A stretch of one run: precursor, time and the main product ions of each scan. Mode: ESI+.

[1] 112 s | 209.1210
77.0412, 121 / 78.9875, 233 / 89.0386, 58 / 91.0559, 57 / 95.0539, 79 / 107.0522, 999 / 108.0569, 118 / 117.0618, 84 / 120.9551, 270 / 121.0507, 121 / 131.0892, 60 / 135.0812, 191 / 138.9524, 55 / 152.0660, 102 / 154.1927, 88 / 167.9977, 232 / 181.9987, 99 / 184.0498, 58

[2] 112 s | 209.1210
72.0454, 54 / 77.0414, 388 / 78.9850, 270 / 79.0617, 79 / 84.9601, 81 / 88.0222, 48 / 95.0536, 103 / 102.0423, 137 / 107.0521, 999 / 108.0541, 190 / 115.0561, 103 / 122.9499, 45 / 127.0604, 48 / 135.0830, 302 / 138.9582, 132 / 147.0685, 60 / 167.9933, 84 / 174.0844, 42

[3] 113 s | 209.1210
72.0484, 46 / 77.0394, 101 / 77.0459, 37 / 78.9897, 106 / 94.0458, 48 / 95.0509, 136 / 102.0407, 42 / 105.0740, 57 / 107.0523, 999 / 107.0866, 32 / 108.0056, 74 / 108.0552, 85 / 122.9530, 114 / 128.0617, 46 / 135.0157, 47 / 135.0828, 182 / 146.0583, 33 / 167.9935, 73

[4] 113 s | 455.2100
84.0855, 118 / 105.0723, 734 / 107.0569, 109 / 115.0567, 107 / 130.0839, 187 / 133.0707, 123 / 135.0867, 334 / 156.0188, 149 / 163.0745, 111 / 192.0684, 218 / 197.0647, 125 / 211.0448, 220 / 251.9521, 142 / 263.1422, 121 / 298.1460, 116 / 308.1325, 118 / 326.1385, 213 / 455.2093, 999

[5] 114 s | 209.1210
51.0177, 23 / 72.0460, 24 / 77.0422, 195 / 78.9873, 34 / 79.0570, 68 / 91.0557, 97 / 95.0438, 77 / 96.9570, 35 / 107.0535, 999 / 108.0550, 120 / 109.0639, 35 / 120.0512, 34 / 126.0525, 26 / 135.0835, 186 / 136.0984, 23 / 140.9566, 22 / 166.0802, 26 / 183.1035, 38

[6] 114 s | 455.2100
115.0576, 154 / 133.0610, 64 / 135.0065, 130 / 139.0394, 56 / 145.0688, 89 / 159.0445, 71 / 174.0605, 52 / 174.1034, 65 / 183.1691, 98 / 193.0350, 66 / 211.0497, 55 / 251.9418, 78 / 252.9073, 125 / 275.1414, 54 / 291.0880, 55 / 326.1468, 71 / 337.9765, 65 / 455.2084, 999

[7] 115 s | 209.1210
77.0406, 198 / 78.0457, 45 / 80.9812, 38 / 88.8746, 45 / 91.0556, 40 / 95.0548, 22 / 96.9615, 34 / 100.0256, 28 / 105.0743, 32 / 107.0518, 999 / 108.0593, 35 / 109.0660, 32 / 120.9538, 34 / 135.0842, 192 / 140.9611, 39 / 148.0445, 23 / 180.0667, 26 / 195.0714, 44

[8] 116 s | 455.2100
133.0675, 321 / 134.0665, 128 / 135.0185, 151 / 135.0740, 133 / 135.0917, 149 / 186.0892, 68 / 187.0126, 111 / 193.0288, 149 / 195.0531, 89 / 213.0723, 119 / 213.8185, 76 / 251.9427, 166 / 281.0712, 108 / 291.0903, 151 / 291.1360, 62 / 320.2465, 76 / 379.1840, 70 / 455.2145, 999

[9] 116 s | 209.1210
77.0434, 176 / 78.0457, 110 / 78.9883, 81 / 79.0543, 93 / 91.0520, 30 / 91.0599, 47 / 94.9621, 29 / 96.9634, 86 / 107.0510, 999 / 115.1388, 107 / 120.9686, 29 / 122.9533, 53 / 123.9669, 27 / 135.0841, 196 / 141.0779, 29 / 146.0670, 44 / 152.0663, 47 / 180.0887, 31

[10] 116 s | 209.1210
71.0574, 52 / 77.0398, 260 / 78.0011, 109 / 78.0426, 130 / 79.9862, 215 / 95.0537, 206 / 107.0519, 999 / 108.0527, 70 / 116.0550, 73 / 119.0506, 97 / 120.0436, 62 / 120.9586, 76 / 128.0526, 56 / 135.0808, 97 / 135.0904, 123 / 136.0922, 67 / 193.9619, 49 / 194.0783, 174

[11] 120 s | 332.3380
106.0664, 112 / 136.1181, 55 / 143.9579, 74 / 169.0092, 57 / 175.0450, 78 / 213.8810, 130 / 233.9595, 76 / 235.8532, 55 / 237.8901, 55 / 240.2295, 145 / 240.2723, 999 / 240.2956, 132 / 241.2740, 257 / 246.1158, 206 / 258.8848, 97 / 276.9023, 543 / 278.9171, 67 / 317.2127, 74

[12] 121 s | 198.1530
74.9422, 47 / 78.9894, 128 / 83.0916, 45 / 115.0548, 197 / 117.0715, 51 / 120.9451, 49 / 120.9569, 44 / 128.0605, 47 / 131.9948, 45 / 138.9552, 999 / 139.0588, 63 / 139.9557, 93 / 140.0707, 51 / 140.9532, 67 / 154.0774, 55 / 156.9626, 195 / 181.0922, 71

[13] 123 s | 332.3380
84.0489, 21 / 91.0566, 999 / 92.0611, 87 / 97.0666, 23 / 100.1130, 26 / 121.0310, 21 / 153.0036, 23 / 203.0377, 56 / 209.8634, 23 / 210.8812, 28 / 218.0963, 23 / 223.0818, 20 / 235.0842, 24 / 240.2287, 31 / 240.2737, 330 / 258.8977, 56 / 276.8974, 229 / 288.1168, 21

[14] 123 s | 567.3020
95.0521, 44 / 105.0737, 31 / 107.0535, 264 / 108.0562, 38 / 130.0003, 32 / 135.0840, 999 / 136.0874, 100 / 161.0995, 29 / 173.1009, 147 / 174.1002, 35 / 191.1124, 94 / 193.1159, 29 / 203.0582, 31 / 209.1225, 130 / 279.1445, 31 / 392.1398, 32 / 448.1905, 24 / 485.7764, 40

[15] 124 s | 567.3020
82.0781, 34 / 91.0565, 53 / 95.0529, 64 / 105.0711, 50 / 107.0508, 532 / 116.0580, 50 / 135.0837, 999 / 136.0914, 108 / 145.1030, 33 / 147.0962, 32 / 173.1016, 244 / 209.1185, 177 / 254.7275, 40 / 292.0555, 69 / 294.1214, 68 / 458.0375, 37 / 485.7683, 34 / 525.3615, 37

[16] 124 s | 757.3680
107.0517, 15 / 130.0517, 5 / 135.0839, 112 / 173.1013, 15 / 209.1208, 90 / 281.0416, 9 / 290.1450, 15 / 425.3040, 6 / 458.2226, 30 / 549.2628, 5 / 654.6942, 6 / 667.2952, 7 / 757.3652, 999

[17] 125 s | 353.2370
59.9933, 93 / 88.0239, 789 / 116.0542, 999 / 131.0470, 46 / 136.8921, 50 / 151.9924, 58 / 178.0730, 160 / 209.0679, 58 / 211.8947, 50 / 211.9717, 87 / 229.9807, 54 / 255.8785, 44 / 263.1175, 56 / 269.0740, 56 / 270.2463, 204 / 290.1280, 58 / 296.3123, 66 / 308.2618, 46

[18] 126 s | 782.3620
135.0814, 12 / 136.0695, 47 / 184.0796, 9 / 209.1285, 13 / 210.1285, 8 / 250.1024, 11 / 259.1403, 7 / 265.7395, 24 / 324.1566, 9 / 406.2011, 9 / 408.2055, 18 / 448.2358, 13 / 449.2469, 8 / 558.2721, 8 / 576.2518, 8 / 654.2878, 11 / 693.3027, 9 / 782.3617, 999

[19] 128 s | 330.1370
88.0228, 29 / 91.0582, 69 / 103.0641, 33 / 128.0642, 62 / 129.0721, 207 / 154.0715, 32 / 155.0491, 35 / 156.0842, 42 / 166.0668, 132 / 167.0762, 65 / 171.0614, 33 / 183.0733, 182 / 184.0806, 999 / 184.1207, 65 / 185.0816, 89 / 202.0892, 67 / 211.8769, 71 / 212.0750, 150

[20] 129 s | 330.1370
91.0575, 51 / 115.0559, 49 / 116.0581, 44 / 128.0688, 23 / 129.0709, 221 / 140.0516, 27 / 156.0840, 96 / 166.0703, 102 / 167.0773, 74 / 170.0653, 41 / 183.0714, 292 / 184.0797, 999 / 185.0844, 57 / 186.0846, 29 / 202.0907, 55 / 211.8762, 51 / 212.0760, 82 / 229.8891, 31

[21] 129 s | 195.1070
77.0413, 322 / 79.0578, 121 / 83.0155, 60 / 91.0577, 999 / 92.0644, 81 / 93.0757, 48 / 103.0582, 82 / 104.0666, 61 / 105.0729, 103 / 107.0883, 48 / 111.0443, 38 / 115.0582, 270 / 116.0616, 65 / 117.0738, 216 / 135.0849, 42 / 138.9566, 59 / 156.9656, 54 / 177.1013, 73

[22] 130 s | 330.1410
91.0583, 40 / 119.0871, 23 / 127.0580, 26 / 128.0638, 63 / 129.0732, 196 / 130.0753, 27 / 139.0573, 22 / 156.0839, 100 / 166.0676, 94 / 167.0751, 84 / 183.0717, 194 / 184.0804, 999 / 185.0841, 96 / 186.0878, 23 / 202.0934, 46 / 210.8690, 46 / 212.0808, 45 / 229.8893, 34

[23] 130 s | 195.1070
77.0408, 329 / 79.0566, 141 / 83.0153, 147 / 91.0578, 999 / 92.0604, 64 / 93.0735, 50 / 103.0575, 183 / 104.0673, 63 / 105.0716, 143 / 107.0480, 148 / 107.0878, 47 / 115.0563, 341 / 116.0630, 88 / 117.0738, 225 / 119.0531, 50 / 138.9574, 90 / 177.0989, 101 / 178.0976, 52

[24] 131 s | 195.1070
65.0411, 58 / 77.0407, 391 / 78.0504, 68 / 79.0580, 205 / 83.0145, 153 / 83.0515, 55 / 91.0576, 999 / 92.0596, 107 / 93.0747, 80 / 103.0574, 154 / 105.0748, 92 / 115.0584, 299 / 117.0737, 255 / 118.0769, 56 / 121.0684, 71 / 135.0791, 96 / 138.9551, 120 / 177.0926, 140

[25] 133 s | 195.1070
65.0412, 54 / 77.0404, 534 / 79.0577, 271 / 83.0152, 158 / 85.0670, 58 / 91.0575, 999 / 93.0730, 72 / 105.0725, 266 / 107.0584, 56 / 115.0588, 348 / 117.0745, 221 / 119.0875, 74 / 135.0384, 78 / 138.9536, 331 / 153.0727, 51 / 156.9664, 76 / 163.0794, 63 / 177.0973, 51

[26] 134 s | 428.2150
136.0626, 60 / 139.0612, 71 / 166.0738, 49 / 167.0800, 72 / 180.0837, 186 / 183.0706, 183 / 184.0794, 107 / 193.0910, 61 / 194.0989, 80 / 195.0703, 152 / 196.0790, 110 / 200.0914, 61 / 264.1491, 117 / 282.1486, 197 / 292.1398, 999 / 293.1373, 203 / 310.1485, 343 / 311.1548, 171

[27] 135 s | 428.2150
167.0765, 40 / 180.0852, 145 / 183.0744, 59 / 184.0780, 174 / 193.0879, 64 / 195.0615, 223 / 196.0735, 84 / 220.0803, 89 / 264.1305, 129 / 264.1537, 68 / 265.1488, 41 / 282.1517, 132 / 283.1523, 49 / 292.1378, 999 / 293.1300, 50 / 293.1441, 165 / 310.1488, 347 / 311.1469, 124

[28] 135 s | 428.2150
147.0381, 146 / 156.0893, 79 / 180.0880, 101 / 183.0692, 132 / 194.0531, 124 / 194.0983, 120 / 195.0690, 71 / 196.0692, 60 / 198.1014, 68 / 236.1550, 73 / 264.1346, 145 / 268.0130, 62 / 282.1524, 191 / 283.1543, 79 / 292.1394, 999 / 293.1444, 147 / 310.1391, 246 / 311.1569, 97

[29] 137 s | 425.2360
166.0709, 193 / 171.1099, 99 / 183.0687, 221 / 194.0660, 88 / 196.0834, 308 / 198.0960, 72 / 208.0793, 215 / 231.1963, 152 / 254.1507, 72 / 259.0990, 439 / 259.1397, 106 / 264.1324, 82 / 282.1311, 84 / 282.1573, 121 / 292.1373, 999 / 310.1475, 297 / 407.2242, 147 / 425.2316, 600

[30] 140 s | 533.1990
118.0679, 142 / 121.0678, 198 / 122.0670, 228 / 130.1632, 134 / 145.1057, 181 / 147.0789, 396 / 152.0297, 159 / 177.1296, 207 / 187.1149, 534 / 211.1210, 181 / 255.1715, 211 / 295.2065, 250 / 343.7969, 487 / 459.3259, 999 / 460.3251, 211 / 474.8278, 323 / 487.0877, 142 / 533.1937, 676

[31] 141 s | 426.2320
107.0518, 95 / 107.0901, 110 / 135.0841, 111 / 142.0866, 62 / 161.0951, 138 / 228.0655, 354 / 229.0688, 163 / 240.0690, 142 / 241.0804, 119 / 256.0645, 999 / 257.0705, 160 / 257.1685, 122 / 259.0975, 79 / 264.1366, 111 / 267.2865, 281 / 292.1398, 284 / 297.0708, 89 / 310.1512, 249

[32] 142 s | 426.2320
107.0542, 240 / 117.0696, 629 / 133.0632, 115 / 135.0837, 552 / 163.0792, 117 / 191.1076, 92 / 196.0920, 94 / 208.0815, 254 / 226.0496, 105 / 228.0684, 336 / 256.0646, 999 / 256.8379, 132 / 257.0670, 290 / 259.0598, 168 / 282.1547, 222 / 292.1361, 274 / 310.1464, 171 / 347.8181, 357

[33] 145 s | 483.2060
65.0443, 38 / 95.0881, 46 / 112.0745, 49 / 113.8564, 73 / 116.0603, 49 / 131.0919, 66 / 149.0244, 38 / 162.1001, 36 / 209.1311, 49 / 257.1155, 52 / 259.1231, 46 / 267.9318, 38 / 311.1080, 38 / 330.8131, 50 / 365.8440, 42 / 425.8118, 43 / 467.3301, 43 / 483.2110, 999

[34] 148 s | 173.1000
91.0555, 285 / 103.0584, 161 / 104.0570, 78 / 114.0451, 54 / 115.0165, 55 / 115.0576, 999 / 116.0632, 239 / 117.0632, 199 / 117.0741, 159 / 128.0630, 96 / 129.0792, 65 / 131.0465, 228 / 133.0572, 69 / 143.0887, 98 / 144.0642, 145 / 149.0603, 57 / 157.0692, 98 / 171.0862, 105

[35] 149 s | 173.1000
77.0441, 203 / 78.0469, 66 / 91.0565, 152 / 95.0511, 68 / 105.0698, 96 / 115.0563, 999 / 116.0658, 107 / 117.0725, 222 / 120.0540, 64 / 127.0558, 109 / 128.0635, 487 / 129.0736, 248 / 130.0815, 98 / 131.0484, 66 / 144.0637, 196 / 145.0719, 141 / 149.0269, 179 / 157.0663, 81

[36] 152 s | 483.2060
87.0478, 44 / 117.0736, 79 / 145.0108, 98 / 145.1022, 44 / 172.1212, 194 / 174.0625, 87 / 200.0679, 53 / 207.1570, 47 / 216.9435, 39 / 227.0185, 85 / 230.0525, 42 / 335.9091, 44 / 342.7791, 56 / 380.1657, 40 / 423.1956, 73 / 427.7806, 42 / 442.2849, 48 / 483.2031, 999

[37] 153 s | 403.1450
105.0743, 46 / 121.0687, 44 / 127.0420, 52 / 163.0787, 54 / 165.0577, 38 / 183.0338, 97 / 211.0271, 92 / 258.0548, 51 / 301.0802, 117 / 327.0919, 138 / 329.0747, 79 / 330.0790, 118 / 345.1072, 31 / 355.0861, 40 / 358.0628, 37 / 358.0801, 34 / 373.0979, 999 / 374.1030, 125

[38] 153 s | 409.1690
105.0375, 58 / 117.0713, 67 / 141.0726, 51 / 154.0568, 51 / 158.0527, 132 / 158.0814, 42 / 179.1281, 48 / 181.0647, 58 / 199.1519, 41 / 234.0189, 44 / 264.8037, 62 / 279.2101, 44 / 284.0645, 65 / 313.2343, 53 / 325.0494, 44 / 334.2875, 44 / 369.2064, 62 / 409.1690, 999

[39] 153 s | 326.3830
107.0911, 17 / 130.0498, 14 / 166.0731, 27 / 166.0832, 14 / 184.0805, 37 / 186.2256, 348 / 188.2406, 22 / 198.9272, 23 / 209.8765, 999 / 210.8807, 40 / 211.8807, 19 / 225.8931, 36 / 227.8915, 353 / 228.8861, 22 / 229.9090, 16 / 245.8993, 86 / 246.9077, 24 / 326.3819, 505

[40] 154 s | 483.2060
107.0558, 141 / 130.0713, 52 / 135.0833, 999 / 136.0888, 83 / 145.1061, 57 / 161.0844, 85 / 173.0998, 593 / 206.9814, 63 / 233.1245, 75 / 236.2067, 68 / 245.8018, 50 / 294.1785, 85 / 294.7995, 57 / 383.0537, 57 / 421.7858, 61 / 423.1847, 870 / 424.1816, 262 / 483.2074, 636

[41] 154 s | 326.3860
116.0583, 42 / 184.2008, 19 / 185.2093, 20 / 186.2259, 295 / 187.2282, 54 / 192.8800, 46 / 206.0739, 56 / 207.8752, 17 / 207.8867, 84 / 209.8785, 999 / 209.9117, 32 / 210.8767, 75 / 211.8733, 36 / 225.8958, 17 / 227.8884, 388 / 228.8885, 27 / 245.9011, 76 / 326.3850, 302

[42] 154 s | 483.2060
83.0109, 76 / 91.0586, 42 / 99.0857, 88 / 107.0515, 151 / 129.0685, 39 / 131.0452, 38 / 131.0541, 47 / 135.0837, 999 / 136.0905, 80 / 145.0675, 59 / 173.1001, 509 / 174.1030, 42 / 209.1188, 190 / 233.1251, 43 / 423.1776, 467 / 423.3712, 42 / 424.1892, 116 / 483.2091, 382

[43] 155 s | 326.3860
88.0279, 26 / 137.1396, 43 / 141.0619, 43 / 184.0795, 27 / 186.2267, 300 / 198.9178, 37 / 207.8807, 82 / 209.8772, 999 / 209.9103, 23 / 210.8779, 151 / 211.8809, 28 / 225.8889, 29 / 227.8915, 544 / 228.8883, 23 / 245.8937, 216 / 246.9054, 45 / 250.9003, 32 / 326.3844, 340

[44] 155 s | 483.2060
107.0537, 155 / 135.0754, 340 / 135.0851, 999 / 136.0891, 124 / 145.0707, 87 / 145.1000, 61 / 173.0988, 615 / 174.1051, 51 / 199.0577, 37 / 209.1215, 213 / 210.1260, 54 / 326.1803, 40 / 381.9806, 56 / 408.1697, 51 / 423.1794, 803 / 424.1839, 248 / 425.1967, 36 / 483.2031, 363

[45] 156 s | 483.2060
107.0523, 191 / 135.0846, 999 / 136.0883, 99 / 145.0641, 29 / 172.1214, 46 / 173.1015, 330 / 173.1221, 31 / 174.1056, 71 / 191.1086, 32 / 209.1187, 248 / 210.1298, 31 / 251.0957, 61 / 269.1105, 29 / 347.8865, 33 / 407.7833, 30 / 423.1851, 701 / 424.1818, 94 / 483.2054, 394

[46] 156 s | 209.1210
72.0483, 58 / 78.9878, 365 / 79.9865, 52 / 96.9605, 217 / 102.0415, 69 / 104.9679, 56 / 105.9987, 60 / 107.0520, 999 / 108.0568, 50 / 115.0549, 177 / 120.9572, 52 / 122.9529, 334 / 135.0860, 275 / 144.0523, 54 / 152.0634, 69 / 165.0808, 52 / 176.0668, 58 / 185.9289, 52

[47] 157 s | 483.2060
107.0535, 122 / 131.0518, 45 / 135.0838, 999 / 136.0870, 153 / 152.0614, 63 / 156.0984, 32 / 173.0998, 374 / 174.1089, 68 / 193.0331, 36 / 209.1182, 191 / 265.0439, 23 / 296.0830, 28 / 383.1348, 25 / 407.7908, 26 / 423.1859, 432 / 423.2857, 35 / 424.1808, 131 / 483.2005, 250

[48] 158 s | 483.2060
107.0480, 81 / 131.0938, 72 / 135.0831, 999 / 136.0901, 151 / 138.9432, 51 / 145.0684, 106 / 145.1063, 51 / 170.0907, 76 / 173.0981, 373 / 185.0898, 99 / 208.0636, 67 / 209.1214, 610 / 231.1126, 52 / 249.1331, 57 / 423.1882, 680 / 424.1741, 63 / 425.7953, 57 / 483.1999, 439

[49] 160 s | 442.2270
166.0670, 81 / 173.1024, 74 / 180.0861, 104 / 183.0698, 236 / 184.0716, 59 / 193.0946, 86 / 194.0643, 61 / 194.1004, 67 / 195.0745, 267 / 208.0831, 67 / 236.1055, 60 / 264.1416, 116 / 282.1534, 245 / 292.1384, 999 / 293.1431, 179 / 310.1487, 542 / 347.8278, 81 / 442.2231, 54

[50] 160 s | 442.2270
180.0830, 102 / 181.0809, 81 / 183.0711, 140 / 184.0802, 95 / 194.0684, 62 / 195.0723, 72 / 196.0780, 84 / 207.1138, 99 / 254.1546, 83 / 264.1404, 67 / 282.1602, 73 / 283.1550, 56 / 292.1395, 999 / 293.1375, 108 / 310.1449, 295 / 324.3603, 64 / 347.8200, 54 / 348.8265, 69

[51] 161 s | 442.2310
180.0853, 203 / 182.0626, 93 / 183.0695, 116 / 184.0800, 130 / 194.1035, 87 / 195.1072, 63 / 208.0763, 79 / 254.1361, 202 / 254.1618, 88 / 264.1441, 244 / 282.1469, 93 / 282.1664, 109 / 292.1413, 999 / 293.1387, 196 / 310.1444, 328 / 310.1598, 246 / 311.1472, 223 / 347.8304, 126

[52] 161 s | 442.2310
173.1003, 80 / 174.8674, 102 / 180.0848, 275 / 183.0704, 171 / 184.0832, 115 / 184.2156, 80 / 196.0785, 90 / 197.0759, 130 / 208.0753, 71 / 236.1488, 72 / 264.1421, 93 / 282.1556, 225 / 282.1807, 83 / 292.1389, 999 / 292.1892, 108 / 293.1397, 190 / 310.1505, 459 / 311.1523, 102

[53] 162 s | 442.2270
167.0924, 60 / 180.0860, 204 / 183.0698, 180 / 184.0806, 143 / 195.0706, 262 / 196.0776, 408 / 209.0868, 61 / 220.0831, 76 / 235.1034, 57 / 246.1327, 78 / 264.1376, 333 / 274.0624, 143 / 282.1559, 283 / 292.1380, 999 / 293.1448, 235 / 310.1479, 827 / 311.1533, 136 / 347.8238, 217

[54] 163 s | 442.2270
166.0720, 52 / 167.0735, 70 / 180.0854, 91 / 183.0724, 189 / 184.0807, 100 / 194.0976, 90 / 195.0689, 151 / 208.0831, 72 / 222.0940, 54 / 236.1106, 53 / 254.1481, 150 / 264.1459, 230 / 282.1575, 228 / 292.1372, 999 / 293.1420, 216 / 310.1505, 474 / 311.1505, 198 / 347.8225, 51

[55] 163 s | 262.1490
115.0560, 21 / 145.0674, 36 / 146.1002, 22 / 172.0810, 24 / 173.0869, 30 / 186.0948, 139 / 187.1037, 160 / 188.1082, 58 / 202.1272, 56 / 203.1349, 118 / 204.1349, 30 / 206.0856, 39 / 232.1020, 154 / 233.1005, 28 / 246.1163, 999 / 247.1233, 271 / 248.1297, 25 / 262.1497, 271

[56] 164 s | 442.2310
139.0557, 77 / 166.0693, 51 / 180.0830, 176 / 183.0738, 133 / 184.0816, 187 / 193.0948, 41 / 195.0729, 140 / 196.0772, 74 / 198.0937, 49 / 208.0834, 134 / 254.1534, 42 / 264.1406, 131 / 282.1559, 239 / 292.1390, 999 / 293.1420, 172 / 310.1492, 427 / 311.1417, 83 / 442.2339, 75

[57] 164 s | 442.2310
91.0583, 62 / 129.0661, 123 / 166.0706, 57 / 180.0870, 120 / 183.0716, 124 / 184.0773, 63 / 194.0954, 76 / 195.0738, 102 / 196.0834, 85 / 208.0816, 75 / 254.1575, 120 / 282.1531, 247 / 292.1395, 999 / 293.1427, 116 / 310.1499, 401 / 311.1528, 96 / 347.8197, 68 / 442.2324, 68

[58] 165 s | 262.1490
145.0653, 24 / 145.0912, 32 / 146.0990, 42 / 172.0783, 27 / 173.0833, 27 / 186.0945, 135 / 187.1022, 122 / 188.1089, 40 / 202.1264, 62 / 203.1338, 144 / 204.1374, 42 / 205.0776, 32 / 206.0844, 41 / 232.1008, 136 / 246.1170, 999 / 247.1237, 277 / 248.1258, 30 / 262.1488, 281

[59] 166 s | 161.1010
77.0414, 386 / 78.0453, 112 / 79.0575, 103 / 91.0575, 559 / 92.0601, 76 / 103.0567, 577 / 105.0721, 514 / 115.0582, 386 / 116.0655, 72 / 117.0739, 317 / 118.0813, 61 / 121.0685, 528 / 127.0569, 530 / 128.0652, 466 / 131.0527, 999 / 132.0590, 143 / 145.0687, 577 / 146.0757, 531

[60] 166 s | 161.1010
77.0408, 417 / 79.0565, 97 / 91.0573, 613 / 103.0571, 698 / 104.0640, 92 / 105.0728, 563 / 115.0571, 614 / 116.0624, 89 / 117.0739, 301 / 121.0685, 643 / 127.0558, 464 / 128.0629, 433 / 131.0526, 999 / 132.0563, 146 / 133.0621, 92 / 145.0677, 664 / 146.0747, 417 / 161.1042, 113

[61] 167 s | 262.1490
144.0847, 43 / 145.0707, 42 / 145.0938, 53 / 146.0985, 34 / 159.0820, 41 / 172.0785, 41 / 173.0856, 30 / 186.0947, 124 / 187.1013, 122 / 188.1110, 59 / 202.1258, 50 / 203.1342, 153 / 206.0819, 43 / 232.0999, 138 / 246.1180, 999 / 247.1227, 455 / 248.1280, 67 / 262.1487, 287

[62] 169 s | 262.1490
117.0739, 60 / 131.0661, 56 / 133.9126, 46 / 146.0639, 42 / 151.0258, 50 / 161.1119, 47 / 173.0699, 46 / 173.0826, 42 / 187.1035, 200 / 202.1229, 70 / 203.1349, 107 / 207.0349, 110 / 230.1557, 75 / 232.1030, 399 / 246.1185, 999 / 247.1264, 244 / 248.1272, 55 / 262.1488, 224

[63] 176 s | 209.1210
67.0600, 51 / 77.0433, 112 / 78.0024, 53 / 78.9862, 603 / 79.9861, 76 / 84.9671, 72 / 85.0406, 57 / 95.0003, 61 / 107.0518, 999 / 107.1190, 53 / 120.0504, 241 / 127.0651, 53 / 128.0612, 51 / 135.0868, 57 / 138.9700, 102 / 140.9622, 51 / 146.0621, 106 / 150.0602, 67

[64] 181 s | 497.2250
77.0383, 114 / 103.0497, 155 / 103.0565, 234 / 105.0725, 999 / 121.0714, 163 / 138.0298, 154 / 147.0856, 141 / 155.0658, 132 / 166.0448, 119 / 173.1053, 158 / 259.1231, 119 / 274.2753, 123 / 287.1409, 370 / 287.1779, 119 / 298.1416, 167 / 300.2637, 119 / 355.1773, 255 / 356.0211, 132

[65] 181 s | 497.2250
91.0573, 113 / 93.0637, 126 / 98.0224, 67 / 103.0567, 326 / 105.0715, 293 / 111.0421, 63 / 121.0570, 143 / 121.0680, 100 / 130.9650, 63 / 170.0987, 115 / 188.1242, 61 / 192.0970, 74 / 201.1103, 167 / 207.0694, 221 / 215.1146, 61 / 361.0880, 72 / 463.2602, 70 / 497.2283, 999

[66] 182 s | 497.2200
155.0728, 58 / 161.9231, 80 / 163.0391, 28 / 165.0214, 26 / 183.1644, 34 / 199.0968, 46 / 215.1389, 31 / 224.0721, 64 / 257.2124, 27 / 327.1387, 29 / 331.1801, 68 / 347.1822, 52 / 349.1584, 57 / 352.1815, 37 / 372.9628, 34 / 375.2228, 42 / 419.2266, 43 / 497.2172, 999

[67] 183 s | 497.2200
93.0742, 39 / 96.0867, 39 / 135.0834, 61 / 141.0506, 44 / 148.1220, 50 / 169.0872, 39 / 244.1420, 36 / 286.0684, 37 / 287.1588, 64 / 292.1059, 74 / 300.3092, 62 / 310.8351, 36 / 319.1143, 49 / 333.1578, 56 / 369.1503, 36 / 378.1624, 41 / 423.1648, 78 / 497.2173, 999

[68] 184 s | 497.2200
117.0508, 38 / 144.0882, 34 / 173.0824, 28 / 173.0940, 20 / 183.1041, 22 / 199.0237, 20 / 228.0709, 20 / 235.1342, 27 / 247.0993, 20 / 257.1485, 47 / 279.2170, 91 / 339.0627, 29 / 366.1595, 34 / 368.2066, 34 / 376.1001, 30 / 376.2471, 27 / 478.3768, 28 / 497.2207, 999

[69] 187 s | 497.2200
173.0958, 80 / 185.0654, 34 / 204.0585, 34 / 205.1036, 36 / 235.1044, 77 / 243.1272, 47 / 251.0513, 40 / 255.0877, 37 / 257.0929, 77 / 259.0852, 36 / 279.2210, 33 / 305.1729, 39 / 313.1808, 68 / 338.0663, 34 / 365.1263, 84 / 425.2119, 40 / 439.1453, 41 / 497.2181, 999

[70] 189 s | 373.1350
135.0497, 31 / 168.0104, 27 / 183.0335, 119 / 193.0166, 32 / 211.0267, 69 / 214.0657, 24 / 228.0438, 36 / 271.0661, 100 / 283.0666, 30 / 297.0805, 99 / 299.0619, 39 / 300.0670, 126 / 301.0646, 23 / 315.0957, 47 / 325.0746, 47 / 328.0643, 85 / 343.0881, 999 / 344.0907, 114

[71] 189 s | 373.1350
133.0687, 34 / 135.0478, 45 / 168.0077, 29 / 183.0308, 124 / 211.0276, 111 / 228.0448, 33 / 229.0523, 34 / 271.0640, 82 / 282.0586, 35 / 283.0669, 29 / 297.0826, 74 / 299.0615, 51 / 300.0670, 102 / 315.0943, 30 / 325.0736, 57 / 328.0592, 89 / 343.0871, 999 / 344.0903, 166

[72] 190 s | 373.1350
99.0461, 24 / 135.0479, 45 / 168.0091, 32 / 183.0334, 108 / 211.0299, 58 / 230.0550, 22 / 269.0886, 22 / 271.0651, 99 / 283.0661, 27 / 285.0466, 23 / 297.0797, 90 / 299.0580, 55 / 300.0674, 114 / 315.0909, 32 / 325.0742, 35 / 328.0623, 57 / 343.0866, 999 / 344.0910, 110

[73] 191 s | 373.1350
135.0478, 49 / 183.0348, 163 / 211.0249, 182 / 214.0697, 35 / 228.0453, 37 / 229.0511, 35 / 271.0661, 47 / 272.0746, 74 / 282.0527, 41 / 283.0727, 37 / 297.0815, 130 / 299.0599, 42 / 300.0666, 64 / 325.0777, 57 / 328.0650, 63 / 343.0880, 999 / 344.0841, 99 / 358.1039, 37

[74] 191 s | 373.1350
168.0087, 46 / 183.0319, 162 / 227.0744, 45 / 229.0521, 46 / 242.0665, 29 / 254.0627, 27 / 269.0808, 35 / 271.0667, 157 / 272.0717, 34 / 285.0435, 58 / 297.0792, 140 / 299.0576, 51 / 300.0731, 98 / 300.7632, 39 / 315.0884, 37 / 328.0643, 74 / 343.0883, 999 / 344.0938, 109

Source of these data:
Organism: Bacillus velezensis and Gaeumannomyces graminis
Mass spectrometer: Xevo G2 Q-Tof
Preparation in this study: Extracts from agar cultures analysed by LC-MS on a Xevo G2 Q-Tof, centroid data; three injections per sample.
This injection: setting: co-culture zone, pathogen side; treatment: co-culture with G. graminis
Study: Cocultivos B. velezensis contra patogenos B. glumae, G. graminis y R. solani
Accession: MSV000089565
